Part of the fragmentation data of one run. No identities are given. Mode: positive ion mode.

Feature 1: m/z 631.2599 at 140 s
53.9859 3
166.0483 10
167.0503 3
171.9758 2
182.8473 2
199.0997 12
200.1141 3
222.1202 5
227.1103 3
233.0937 4
240.1283 4
245.0821 2
251.1117 3
263.0990 100
264.1040 15
265.0954 5
315.3033 3
319.0511 3
344.1805 2
351.1548 6
360.1100 2
369.1672 8
374.1257 9
392.1435 3
393.1467 3
431.4420 3
438.2149 3
466.2149 4
467.2255 4
483.4756 3
549.2503 3
567.2646 9
568.2672 4
613.2545 5
628.2060 3
631.2610 37

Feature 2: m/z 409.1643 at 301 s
121.0393 16
187.9987 16
196.9113 15
206.9068 15
208.0844 19
210.2160 24
213.9584 17
214.9138 15
221.9199 15
223.9331 19
234.8915 17
264.8641 16
273.8705 18
281.8776 16
286.0371 15
287.1281 16
295.9922 19
299.8993 16
302.8698 16
307.0406 17
310.9074 16
314.8514 18
321.2038 86
322.2058 31
330.3769 16
334.8538 36
336.8289 19
339.2122 80
340.2081 19
350.8639 47
352.8597 27
357.2240 21
358.2227 23
370.8760 29
388.9086 15
409.1650 100

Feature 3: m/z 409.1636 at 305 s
116.0714 12
161.1343 12
169.1314 11
173.9665 10
187.0726 11
196.9109 12
210.2131 12
236.0605 15
238.1401 11
260.0179 12
263.8874 10
274.9036 11
288.8834 11
292.8931 16
295.0280 10
304.1823 11
310.9061 13
314.8354 10
316.8398 12
318.1281 11
319.2999 10
321.1999 42
322.1989 12
323.2322 11
327.1347 11
332.8553 12
334.8547 14
339.2132 100
340.2159 39
341.2299 14
357.2173 15
364.2436 11
365.8625 12
370.8697 17
392.3445 11
409.1653 53

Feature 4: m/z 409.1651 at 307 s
110.1028 15
173.8275 15
196.9053 26
215.9151 15
218.9772 17
232.9233 13
233.9291 17
251.0266 13
251.1219 14
253.9184 16
254.2016 14
259.1654 13
260.9070 13
274.8875 19
276.1188 13
281.0767 14
283.1815 15
292.8980 20
310.9775 13
314.8443 13
315.3316 13
316.8422 19
321.2004 55
322.2061 24
330.1491 13
332.8464 22
339.2103 78
339.3964 13
342.2066 15
353.0264 15
357.2220 23
365.1400 20
368.8552 16
370.8746 17
386.2341 14
409.1634 100

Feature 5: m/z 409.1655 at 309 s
124.1600 16
151.0054 13
168.8237 13
210.2189 25
215.1034 14
215.1501 14
216.8953 13
220.9951 13
223.9262 13
229.0608 13
229.1291 17
251.0171 13
252.2729 15
255.0480 14
260.1526 13
292.8557 16
292.9000 14
295.0861 13
299.0560 13
299.2359 13
306.8802 13
310.9187 13
321.2004 71
323.1977 13
325.1928 14
334.8474 26
339.2116 63
340.2165 19
345.6507 17
351.3616 13
352.1823 15
352.8661 31
357.2252 21
358.8655 15
370.8684 20
409.1668 100

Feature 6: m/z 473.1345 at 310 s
115.8979 10
120.0784 19
216.9686 9
219.0773 9
229.1411 11
241.0434 9
253.9057 9
263.0544 9
272.0795 11
272.8806 11
282.8770 10
284.1899 11
332.0819 9
341.8596 10
342.1797 9
344.8303 10
350.8584 11
361.8824 9
368.0763 9
376.8051 10
379.1137 16
387.9521 9
390.8369 9
391.9466 11
396.1309 10
407.3703 11
409.1620 100
409.2352 9
410.1663 22
410.8060 10
414.8433 9
420.8077 9
424.0045 9
430.8059 9
450.2086 11
473.1351 90

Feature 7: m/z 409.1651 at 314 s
109.0950 8
152.9566 10
157.9461 8
172.9632 9
173.1254 11
193.9440 10
195.2175 9
207.8980 8
215.9151 10
229.0659 8
244.0046 8
254.0706 9
255.0702 9
256.8764 12
265.1393 9
267.0634 9
276.8642 10
300.8335 9
305.0675 10
316.0596 10
321.2019 58
329.3690 9
334.8557 14
338.8690 9
339.2116 46
342.2275 9
344.8413 9
348.8538 8
350.3594 8
350.8604 13
352.8708 12
355.2011 9
357.2208 16
358.2225 8
359.2273 12
409.1635 100

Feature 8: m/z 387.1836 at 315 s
47.9424 11
101.0596 9
117.0635 9
147.1133 8
159.0354 8
160.1007 7
161.2050 8
175.0108 100
196.2026 8
204.1750 7
205.0798 8
209.0007 10
212.9065 9
213.9643 8
227.0387 15
229.9669 8
231.0688 15
246.8715 8
249.0451 9
261.9127 8
264.8738 8
269.8367 9
274.8818 7
275.0585 21
276.0669 13
277.0066 8
279.9241 9
295.8896 8
299.8373 7
315.8439 8
322.2014 8
331.1235 25
332.8616 8
341.1796 7
352.3540 8
354.8782 8

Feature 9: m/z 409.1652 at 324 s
87.0135 8
127.0422 8
187.9060 8
210.9953 8
223.9292 7
253.2311 7
256.0655 8
256.8739 10
260.8974 8
268.9846 17
269.9119 7
275.8689 8
297.2014 7
316.8467 12
321.2009 42
322.2068 18
332.8599 18
334.8562 12
335.8535 8
339.2123 49
340.2101 11
342.9712 7
343.8005 8
343.9001 8
344.7379 11
350.8610 11
352.8589 11
354.0287 7
357.2196 9
359.2386 11
362.8631 9
366.8600 8
368.8778 14
370.8696 9
399.2814 7
409.1651 100

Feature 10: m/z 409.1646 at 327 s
114.0509 6
149.0582 7
153.0624 6
172.9893 6
175.1149 6
189.1405 6
214.9137 6
215.8976 6
233.9322 6
241.9335 6
245.9285 6
252.9748 6
256.8800 10
267.0081 6
287.7486 6
292.8954 8
293.8709 6
314.8479 6
316.8401 13
317.8443 6
321.2010 20
321.3540 8
326.0922 6
329.3581 6
332.8622 6
334.8567 11
338.9678 6
339.2144 24
340.2171 9
341.2200 6
352.8603 17
357.2195 22
358.2265 8
368.8830 7
376.0796 6
409.1626 100

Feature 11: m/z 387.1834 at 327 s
101.0545 6
116.1057 4
124.9725 5
145.0303 5
147.1123 10
169.1004 5
175.0102 100
176.0132 9
193.0186 8
194.0216 5
201.0804 4
224.9214 5
227.0389 18
227.2602 4
231.0719 10
231.9317 4
233.8987 4
246.0627 5
247.1309 5
255.0004 5
275.0608 19
276.0649 11
281.8910 5
282.8803 5
284.1066 5
291.8850 5
292.9009 5
295.3595 4
314.8474 4
316.8609 5
329.7661 5
331.1213 16
334.3584 4
340.1981 5
352.0367 4
366.8524 5

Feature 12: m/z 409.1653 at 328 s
70.8864 8
113.0611 8
115.0472 8
125.0726 8
205.9095 8
210.9693 10
232.9270 10
243.8555 10
246.0471 8
252.1150 9
272.1484 8
274.8904 12
278.8569 8
279.7045 8
300.8974 10
314.8409 7
321.2055 35
322.2089 10
331.3834 9
332.8535 9
334.8520 16
337.1283 9
339.2098 20
340.2202 14
347.1722 8
348.8494 9
350.8696 12
352.8649 18
356.2590 9
357.2210 25
358.2244 10
368.8684 11
370.8721 30
388.8890 12
390.4242 8
409.1656 100

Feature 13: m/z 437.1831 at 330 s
151.1833 11
173.1280 7
186.0104 8
223.9232 8
224.9095 7
233.0569 8
240.8890 8
252.9526 8
275.8656 9
302.8412 8
303.1078 9
304.1185 15
310.9670 7
311.8726 9
311.9288 9
313.1525 10
314.8479 8
319.8866 7
320.8799 9
329.8781 11
330.8253 7
332.8633 10
339.8950 11
340.2067 8
341.9626 8
360.8502 12
368.8698 14
370.1705 9
377.2068 9
379.1369 7
379.8499 8
397.6773 7
399.7823 7
418.8352 7
429.7497 9
437.1810 100

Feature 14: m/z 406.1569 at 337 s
56.0171 28
148.0545 34
180.0502 28
225.0169 42
232.9221 33
241.7820 39
281.0534 32
284.8475 29
297.9082 34
305.1058 29
308.0486 29
308.8346 28
317.0363 30
319.2110 33
321.2024 95
328.0563 28
328.3626 32
331.1223 100
332.1212 47
333.1157 30
336.3618 32
336.8946 37
339.2154 80
340.2146 45
348.1625 31
351.9323 40
354.8788 29
355.0587 33
357.2204 95
362.0300 35
362.8782 28
371.1623 29
375.8636 32
377.6821 30
378.8388 30
379.9197 45

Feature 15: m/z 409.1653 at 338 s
112.1084 28
123.0609 15
167.0349 18
171.0094 17
185.0243 15
190.0771 15
193.0669 16
210.0891 17
214.9196 19
217.1913 18
256.8780 17
264.1653 15
266.9496 18
267.1284 16
268.9977 15
303.3641 15
303.8806 16
305.8358 16
314.8438 17
316.0101 16
321.2028 71
323.2251 18
332.8458 16
335.2001 15
339.2112 57
340.2148 34
350.2825 17
352.8652 32
356.8712 15
358.2231 24
361.2773 17
370.1590 16
370.8789 38
377.3652 17
389.1400 21
409.1654 100

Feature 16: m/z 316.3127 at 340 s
88.0743 16
106.0842 100
107.0841 12
131.0847 12
134.0389 13
134.9408 12
156.9677 13
170.0873 13
175.0566 13
176.0268 15
177.0310 12
182.9253 13
184.0759 15
194.9080 13
197.9142 13
198.0345 16
205.0399 14
207.9639 14
208.9087 14
222.8856 14
223.0236 14
224.8976 13
227.8813 12
228.8672 13
232.9354 16
233.9079 14
249.8934 14
250.9667 12
254.8797 13
256.2564 13
259.7838 16
278.8978 22
282.9171 15
289.9967 12
311.8305 17
316.3111 45

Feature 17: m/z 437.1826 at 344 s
119.0735 14
170.0925 15
177.0045 15
182.1836 14
184.9377 15
204.0926 15
220.1207 16
221.0720 14
240.0808 14
242.1347 15
244.1631 14
252.8704 16
268.2186 14
269.9156 21
287.8430 15
303.1217 15
320.8122 14
322.3674 15
325.2487 14
335.1445 16
342.8547 19
350.8635 26
350.8957 15
352.8508 14
360.8476 33
365.3453 16
366.8562 15
369.3749 15
376.8669 16
378.1306 14
381.3672 20
385.1872 14
386.8637 18
395.1838 16
403.1899 24
437.1815 100

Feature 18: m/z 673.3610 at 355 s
95.0466 6
116.0692 5
172.1401 4
278.8901 5
315.1974 5
316.1034 6
328.8385 4
381.2513 30
382.2576 5
399.1979 6
401.2273 5
421.1097 4
428.1595 5
428.8842 4
457.4501 6
465.9508 6
466.8357 5
468.3669 4
484.2412 6
487.2266 4
491.7548 5
496.7916 5
502.7455 4
503.2319 17
505.2475 4
506.2437 4
516.7881 5
527.3059 13
542.7256 6
549.7638 4
593.0324 5
607.7165 5
607.8097 4
616.7574 4
617.2366 4
673.3607 100

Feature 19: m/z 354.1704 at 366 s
98.9724 16
111.0440 12
124.1157 12
129.0492 10
134.8299 9
153.1175 9
157.0300 12
175.9318 11
184.0423 12
185.0061 10
185.0892 10
188.9982 11
194.9981 12
201.0042 10
203.0216 13
206.9955 10
209.0786 14
211.0820 20
212.8340 10
215.9999 11
218.8978 10
227.0878 20
233.8896 10
240.1579 10
265.2527 10
281.1034 10
285.3445 10
287.1107 14
318.8877 10
323.9371 11
329.2029 11
329.8781 10
336.3170 100
337.3183 29
341.0180 10
351.2162 14

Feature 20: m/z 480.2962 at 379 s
123.1095 15
131.0482 10
133.1010 9
153.1215 14
155.0057 26
158.9351 9
169.0021 10
173.0129 9
185.0081 9
189.1979 9
199.0098 11
237.0149 10
240.1086 9
241.1550 9
265.2483 23
308.2854 26
310.1713 9
314.3363 10
314.9008 10
321.1543 10
321.2042 10
332.8072 10
339.2805 100
340.2853 17
341.2858 19
346.3870 9
349.0612 14
350.8547 19
353.8229 10
365.6837 11
378.1180 11
379.7336 10
400.7892 9
417.4889 10
429.6878 10
434.6747 10

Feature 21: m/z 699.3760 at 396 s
139.0849 3
155.0746 3
172.1375 3
253.2121 4
276.9602 3
315.0967 4
333.1121 4
357.1192 4
397.3204 4
405.2133 3
407.2663 13
408.2666 11
428.8326 3
448.8464 3
450.8460 3
452.8120 4
479.0771 3
503.2317 6
504.2368 5
505.2372 3
509.2466 4
515.2203 3
519.2010 3
521.2426 3
527.8206 5
545.7185 4
553.3253 8
554.3224 3
572.2253 3
573.2535 3
581.7330 4
591.2512 3
622.0344 3
688.2015 4
695.9563 3
699.3778 100

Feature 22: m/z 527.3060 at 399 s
105.0365 5
115.8936 5
171.0562 5
184.9296 6
187.0507 9
188.0544 8
211.0473 5
211.1229 54
212.1299 6
265.9107 6
284.8911 5
287.1314 6
289.1031 6
307.9055 5
312.1396 7
321.2334 6
328.1175 5
333.8821 6
337.1028 8
347.0055 5
353.0227 5
357.1778 60
358.1774 17
367.8550 5
381.2511 63
382.2526 22
386.7424 5
399.1009 6
399.2019 5
420.8077 5
460.1299 6
465.2383 6
478.4678 8
486.3094 5
487.2704 5
527.3051 100

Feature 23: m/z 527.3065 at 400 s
169.0400 11
177.9479 4
194.0299 5
206.9355 4
211.1239 57
212.1263 7
231.1145 4
240.0839 4
247.0652 5
250.1764 4
287.1078 4
295.1339 5
302.2738 5
302.3776 5
311.3249 4
328.8638 4
353.8266 5
355.1299 4
357.1792 49
358.1859 10
364.2589 4
370.7639 4
381.2520 59
382.2548 20
390.8645 5
390.9195 5
393.8035 4
421.8162 4
429.3993 4
438.0193 4
450.3014 4
459.1448 5
477.7980 5
499.1129 5
525.1871 4
527.3062 100

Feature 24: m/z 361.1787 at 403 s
97.0630 7
107.0829 7
109.1001 8
111.0796 8
115.9792 8
135.1105 17
136.1159 12
153.0329 8
153.1232 21
161.0358 8
163.0665 7
166.9989 8
171.1326 11
172.1349 7
184.0381 8
184.9594 7
193.0559 8
194.1019 8
206.0494 7
226.9904 8
227.0880 7
227.1463 8
231.2506 8
240.0901 7
251.1180 7
264.0457 7
284.1061 7
320.8904 10
321.2044 10
324.3596 7
338.8954 9
339.2172 14
341.2237 10
343.1664 9
358.3586 100
359.3615 75

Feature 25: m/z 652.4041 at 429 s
99.9842 8
109.0991 6
112.0818 7
121.1000 7
135.1141 7
137.1308 8
141.0670 7
153.1289 7
164.1121 7
180.0368 7
184.0684 13
184.1622 7
200.1338 8
217.1367 21
218.1467 7
241.0866 7
255.1519 19
282.2785 7
319.1648 9
355.4223 8
393.1486 7
402.1123 7
445.9939 8
455.9555 8
457.0800 10
472.9193 7
511.3846 100
511.4727 7
512.3871 40
513.3943 7
538.4201 7
588.1021 7
591.3528 7
597.3026 7
626.7162 7
650.4534 7

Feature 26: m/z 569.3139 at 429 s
73.8867 14
151.0292 11
211.0524 11
211.1250 21
229.0609 21
237.9836 11
255.1560 11
271.2730 12
286.1778 14
309.1842 11
317.1284 11
318.3481 11
329.0045 11
369.0462 13
378.8233 14
381.2487 37
381.8178 11
382.2547 30
385.0740 15
396.8408 12
399.1885 53
400.1404 11
400.1917 49
416.8145 11
423.2185 11
469.5169 11
473.1053 11
481.1429 13
486.7481 15
489.0855 12
505.1255 12
526.1631 15
526.9025 12
566.4603 13
567.3778 11
569.3185 100

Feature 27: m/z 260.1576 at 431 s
67.9894 5
71.9302 5
82.0058 6
84.9131 5
87.0692 5
102.0251 5
114.1231 5
121.0327 5
133.0489 5
146.0557 15
147.0636 13
156.8631 5
162.0521 5
165.1329 5
165.8801 5
170.0847 5
174.0568 5
175.0575 89
176.0623 21
186.0499 12
188.0645 5
189.0709 5
198.9129 13
199.9128 6
200.9212 11
204.9459 6
215.0042 5
216.9268 10
218.9288 7
225.2706 5
234.9384 7
236.9382 8
237.9396 9
241.9428 5
254.9515 7
260.1585 100

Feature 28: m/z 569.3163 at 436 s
102.9575 4
203.1361 4
211.0495 20
211.1223 14
212.0657 5
227.9744 5
229.0621 6
235.0896 4
264.1136 4
290.8950 5
307.9404 4
310.3325 5
322.2032 4
325.2666 5
328.0707 4
339.2169 4
340.1810 5
341.7493 4
357.2320 6
381.2520 41
382.2458 6
383.2522 4
384.8008 5
389.7995 7
399.1888 27
400.2025 4
404.7610 5
428.8513 4
435.1724 4
456.3319 6
471.0266 4
487.0553 5
501.1279 5
524.7724 5
553.1221 5
569.3143 100

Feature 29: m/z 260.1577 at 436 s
64.0449 5
114.9171 6
124.0802 5
131.0027 6
139.0005 4
146.0560 8
147.0620 15
148.0642 5
161.0434 4
173.0835 6
175.0575 100
176.0626 15
176.2010 6
176.8922 5
184.0677 4
185.9182 5
186.0507 11
188.0654 14
189.0756 4
191.0739 6
194.1463 4
198.9204 9
200.9216 7
202.0800 5
216.9261 10
217.9378 6
218.9312 17
226.2119 5
234.9353 9
236.9398 21
252.9532 5
258.1375 8
260.1578 90

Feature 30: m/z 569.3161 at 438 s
158.9652 9
189.0721 9
210.9780 9
211.0500 32
211.1239 12
226.9457 9
229.0598 19
231.1085 9
247.1246 10
252.1813 9
253.1994 10
263.0318 9
275.0403 10
294.9973 11
295.1407 9
336.1466 9
336.9129 10
350.9814 9
360.2497 14
369.8481 9
371.1738 9
381.2453 25
399.1874 57
401.1954 10
407.8844 11
415.1269 9
448.4756 9
456.7994 10
471.1691 9
495.8079 12
497.4524 11
499.1929 11
506.8032 9
507.0988 10
567.2924 9
569.3146 100

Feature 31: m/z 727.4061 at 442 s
236.9965 12
247.1153 10
278.7639 11
314.2729 18
315.1038 17
316.1056 12
325.0801 11
409.1467 13
421.8529 11
435.2877 32
439.8154 11
458.8082 11
462.8175 11
493.4721 11
511.7678 14
514.3358 15
530.2590 15
531.2676 18
532.2671 15
549.7592 11
568.8188 13
581.3193 13
581.3588 12
581.4068 11
582.9185 12
584.8170 13
634.7838 14
638.0102 13
648.2499 13
665.6699 11
668.9995 11
670.6829 12
701.7139 15
709.5919 13
725.4584 15
727.4052 100

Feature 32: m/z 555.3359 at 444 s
169.0435 14
171.0588 22
173.0024 16
199.0575 13
211.1228 36
237.9897 13
245.0217 17
258.0299 13
260.1543 15
266.0826 20
279.8875 15
281.8843 15
288.9172 16
290.1254 15
346.2315 14
357.1746 28
358.1826 26
385.2019 22
396.8170 14
404.1490 15
407.2619 27
408.3183 15
409.2863 63
410.2798 47
411.2899 15
412.4646 18
415.2202 14
416.2137 15
451.2262 16
480.0615 17
493.8124 15
506.8122 14
510.1941 13
534.7480 17
549.3582 15
555.3348 100

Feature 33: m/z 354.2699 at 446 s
91.0522 4
95.1067 5
137.1121 4
149.0679 3
154.8988 3
159.0640 5
161.0560 4
172.0713 10
184.0667 4
185.0757 3
186.9883 4
194.9027 3
199.0912 4
212.9181 6
215.1180 3
227.1193 5
242.1458 3
249.1424 4
250.9320 7
257.1042 3
265.0357 3
269.9085 4
284.1891 4
285.2169 4
286.1145 3
290.8879 3
310.1468 4
320.8799 5
321.3575 4
330.8687 3
338.1371 3
347.0388 3
347.7506 3
351.2199 3
352.2563 4
354.2691 100

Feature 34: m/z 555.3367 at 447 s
153.1264 7
171.9966 7
187.0520 7
209.1675 8
211.1249 30
212.1357 8
237.9406 7
239.1560 14
240.1548 7
252.9147 7
281.0200 7
340.2141 7
357.1787 26
360.1779 7
362.8669 8
371.7680 7
375.8559 7
380.8779 7
385.2050 11
386.2081 11
408.2098 7
409.2812 51
409.3439 7
410.2828 10
445.5445 7
450.0735 8
451.0361 7
459.8014 7
464.8308 7
466.8142 8
467.2440 8
499.1573 8
534.7802 7
553.2484 9
553.2812 10
555.3351 100

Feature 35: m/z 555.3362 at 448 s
66.8998 13
109.0991 12
171.0614 10
210.1035 11
211.1232 16
212.1381 14
233.1449 10
234.1513 14
239.1562 21
240.1579 10
243.0951 11
265.0098 10
270.2845 10
278.0835 11
283.0041 11
293.7618 15
340.3461 12
343.1775 10
357.1777 41
358.1807 17
371.3884 13
386.2199 12
409.2816 58
410.2851 22
419.8290 10
432.8188 12
433.8042 12
440.2785 12
443.1504 10
450.8207 11
507.2870 10
511.2145 10
518.1411 11
537.3361 13
538.6186 10
555.3336 100

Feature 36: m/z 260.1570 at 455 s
104.0482 6
110.9707 6
111.1509 5
116.0478 6
119.0670 5
124.9414 8
130.0615 5
139.8954 5
145.8843 6
146.0092 5
146.0582 6
158.0586 6
161.0385 6
175.0579 100
176.0604 20
176.9172 5
178.9230 6
184.0759 6
186.0536 6
188.0657 17
188.1979 5
189.0807 5
197.1342 6
198.9156 7
200.9201 14
216.9221 10
218.9399 5
225.1333 6
229.0839 7
229.2254 5
234.9409 6
235.9431 5
236.9375 11
248.9290 5
258.1353 6
260.1572 94

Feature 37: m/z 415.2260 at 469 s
107.0061 14
112.9868 14
116.9818 9
123.1117 9
137.0120 9
138.1341 10
165.0154 9
184.1190 9
194.1019 10
195.2064 11
232.0771 9
253.1741 10
261.8654 9
284.8765 12
295.1854 100
296.1887 24
297.1969 11
311.2056 10
313.1973 80
314.2060 18
319.2395 9
322.2853 9
331.2049 93
332.2083 26
333.1992 11
333.2283 10
335.2043 9
339.2069 14
341.8560 11
342.8773 9
349.2125 13
370.8673 10
371.1623 9
382.8758 9
384.8749 11
413.2707 19

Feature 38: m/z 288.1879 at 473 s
113.0103 4
120.0369 5
130.9959 5
132.0132 5
133.0528 5
146.0545 7
147.0639 9
158.0586 6
174.0530 7
175.0577 70
176.0621 10
177.0707 7
183.0599 7
184.0690 5
186.0497 35
187.0505 7
188.0660 30
189.0727 7
200.0671 5
200.9252 5
201.0775 4
202.0822 9
205.1282 7
218.2684 5
219.0891 7
220.0912 5
227.2482 5
241.2256 4
244.1289 6
274.1405 4
286.1719 27
288.1891 100

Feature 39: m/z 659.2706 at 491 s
158.9592 19
167.0992 13
192.0071 13
288.9307 12
329.1740 13
331.1148 22
355.2048 14
413.2810 14
415.1026 13
421.1465 14
422.0409 17
441.0342 13
450.7785 15
483.4012 14
506.0423 14
512.8978 17
523.4610 16
524.7673 17
535.7650 12
542.7905 15
546.0206 16
548.7523 12
570.0434 13
570.7703 15
572.7678 15
575.2458 14
577.1222 15
582.2272 12
582.7601 12
589.7046 13
597.7499 18
604.7291 14
612.7184 14
617.0389 18
652.9987 12
659.2734 100

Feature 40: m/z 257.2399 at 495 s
93.0694 6
95.0815 8
97.1015 6
111.0566 7
111.0775 6
116.9258 6
116.9818 6
118.0599 6
121.0787 7
130.0596 6
133.0446 7
144.9010 7
146.0518 7
147.0629 9
152.9479 6
157.8886 6
158.9250 7
161.0535 9
162.0495 6
167.0632 5
167.9126 7
170.9600 18
175.0575 100
176.0618 7
178.9017 6
180.9480 6
186.0493 17
187.1189 5
188.0645 10
189.0693 5
198.9124 7
214.1156 6
216.9217 6
225.1064 5
234.9312 6
245.1089 6

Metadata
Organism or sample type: Pseudomonas aeruginosa
Instrument: maXis
Strain: clinical isolate
Extract: crude extract
Method: maXis
Data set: Pseudomonas aeruginosa clinic isolates crude extraction Dataset
